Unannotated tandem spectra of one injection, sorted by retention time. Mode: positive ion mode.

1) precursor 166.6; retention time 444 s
- minor, ≤ 10 %: 106.8	110.0	136.5	147.6
- major, > 10 %: 82.9	91.6	102.8	104.8	119.7	120.8	133.6	134.6	143.7	148.7	151.6	152.4	166.6

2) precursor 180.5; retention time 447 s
- minor, ≤ 10 %: 142.8	147.5	150.8	178.6
- major, > 10 %: 104.5	122.6	148.8	149.6	152.4	162.6	165.6	180.7

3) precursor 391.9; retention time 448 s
- minor, ≤ 10 %: 112.5	149.8	167.6	258.3	259.3	279.7	369.4
- major, > 10 %: 148.9	166.6	260.4	278.6

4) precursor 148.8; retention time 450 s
- minor, ≤ 10 %: 44.8	72.8	84.6	101.9	115.8	118.8	120.8	130.3	132.9	138.4	146.8
- major, > 10 %: 116.5	134.3	148.7

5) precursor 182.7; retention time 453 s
- major, > 10 %: 126.6	154.6	182.7

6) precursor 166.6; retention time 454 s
- minor, ≤ 10 %: 119.5	122.4	149.5
- major, > 10 %: 104.7	108.6	120.8	134.6	136.8	138.6	148.6	151.0	152.4	158.7	166.7

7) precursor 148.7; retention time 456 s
- minor, ≤ 10 %: 84.6	100.6	104.9	106.7	130.7
- major, > 10 %: 116.4	120.9	129.9	132.0	133.6	134.5	141.4	146.7	148.9

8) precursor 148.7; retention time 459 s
- minor, ≤ 10 %: 104.9	106.5	112.0	120.9	125.5	129.3	130.6
- major, > 10 %: 101.8	116.5	134.4	148.8

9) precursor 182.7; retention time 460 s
- major, > 10 %: 126.7	154.6	182.8

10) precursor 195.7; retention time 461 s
- minor, ≤ 10 %: 133.0	160.5	164.6	195.7
- major, > 10 %: 138.6	162.3	163.6	167.5	176.7	180.6	181.5	185.9

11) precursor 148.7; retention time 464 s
- minor, ≤ 10 %: 72.7	102.5	104.6	115.8	130.7	136.7
- major, > 10 %: 58.6	116.5	120.5	134.4	148.8

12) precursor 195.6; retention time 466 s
- minor, ≤ 10 %: 134.9	168.8	177.8
- major, > 10 %: 132.7	162.5	163.6	176.6	180.3	181.5	195.8

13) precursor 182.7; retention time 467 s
- minor, ≤ 10 %: 167.4
- major, > 10 %: 126.6	154.6	182.7

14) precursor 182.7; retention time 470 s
- minor, ≤ 10 %: 164.8
- major, > 10 %: 126.6	154.6	182.7

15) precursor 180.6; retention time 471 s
- minor, ≤ 10 %: 116.4	134.8	144.4	148.3	154.9	163.5	166.5
- major, > 10 %: 104.4	122.9	152.5	162.6	180.9

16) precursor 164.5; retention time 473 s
- minor, ≤ 10 %: 101.3	102.8	117.6	128.7
- major, > 10 %: 104.5	119.2	120.6	122.8	131.6	132.7	133.4	134.7	146.5	149.6	150.6	164.6

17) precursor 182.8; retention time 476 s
- minor, ≤ 10 %: 164.4
- major, > 10 %: 126.6	154.7	182.6

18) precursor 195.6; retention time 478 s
- minor, ≤ 10 %: 87.6	120.6	148.7	161.8
- major, > 10 %: 162.7	163.7	176.7	178.0	179.3	180.4	181.3

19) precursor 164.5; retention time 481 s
- minor, ≤ 10 %: 88.8	101.2	118.6	122.7	147.5
- major, > 10 %: 104.8	108.7	120.6	131.6	132.6	133.5	146.6	149.4	150.4	164.7

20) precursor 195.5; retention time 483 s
- minor, ≤ 10 %: 136.8	148.4	150.7	165.6
- major, > 10 %: 84.6	132.3	134.7	161.5	162.6	163.5	176.7	180.6	181.4

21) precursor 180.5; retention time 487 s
- minor, ≤ 10 %: 92.8	105.2	122.8	130.6	136.5	146.9	148.7	151.7	152.7	162.0	163.9	166.7
- major, > 10 %: 162.7	165.5	180.8

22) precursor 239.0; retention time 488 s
- minor, ≤ 10 %: 148.8	180.6	206.6	239.1
- major, > 10 %: 162.6	202.8	220.7

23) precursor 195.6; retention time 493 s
- minor, ≤ 10 %: 132.5	149.4	160.0	167.8	176.6	195.7
- major, > 10 %: 162.8	163.6	178.7	180.9	181.6

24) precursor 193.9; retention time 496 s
- minor, ≤ 10 %: 116.6	120.8	122.7	130.3	131.5	136.9	146.5	148.8	153.6	158.9	163.7	174.5	180.6
- major, > 10 %: 161.6	179.5	193.7

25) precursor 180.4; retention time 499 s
- minor, ≤ 10 %: 104.6	133.4	134.1	138.9	145.5	148.5	150.6	161.7	165.6
- major, > 10 %: 122.7	147.6	149.4	162.7	166.4	180.7

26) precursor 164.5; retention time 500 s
- minor, ≤ 10 %: 102.9	119.7	136.8
- major, > 10 %: 104.8	107.2	116.7	122.7	123.5	130.4	131.8	132.6	133.6	145.7	146.5	149.5	150.5	164.9

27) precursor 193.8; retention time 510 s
- minor, ≤ 10 %: 87.8	109.7	131.5	146.8	159.3	163.8	169.4	174.6	176.7	193.6
- major, > 10 %: 161.0	161.7	179.4

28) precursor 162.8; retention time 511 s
- minor, ≤ 10 %: 56.6	100.6	104.8	115.4	120.2	126.6	131.7	134.2	136.3	147.9
- major, > 10 %: 106.6	118.7	130.6	144.7	148.5	162.8

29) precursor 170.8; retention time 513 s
- minor, ≤ 10 %: 84.6	95.2	96.7	137.5	148.4	150.7	156.8
- major, > 10 %: 57.8	83.5	124.5	134.6	138.6	142.8	151.7	152.7	170.5

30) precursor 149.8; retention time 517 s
- minor, ≤ 10 %: 58.3	130.8	131.8
- major, > 10 %: 116.5	117.2	120.9	132.8	134.4	149.6

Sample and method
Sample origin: Pseudomonas aeruginosa
Acquired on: LCQ Advantage
Treatment: untreated
Strain: PA14
Study: Biofilm inhibitor taurolithocholic acid alters colony morphology, specialized metabolism, and virulence of Pseudomonas aeruginosa
Accession: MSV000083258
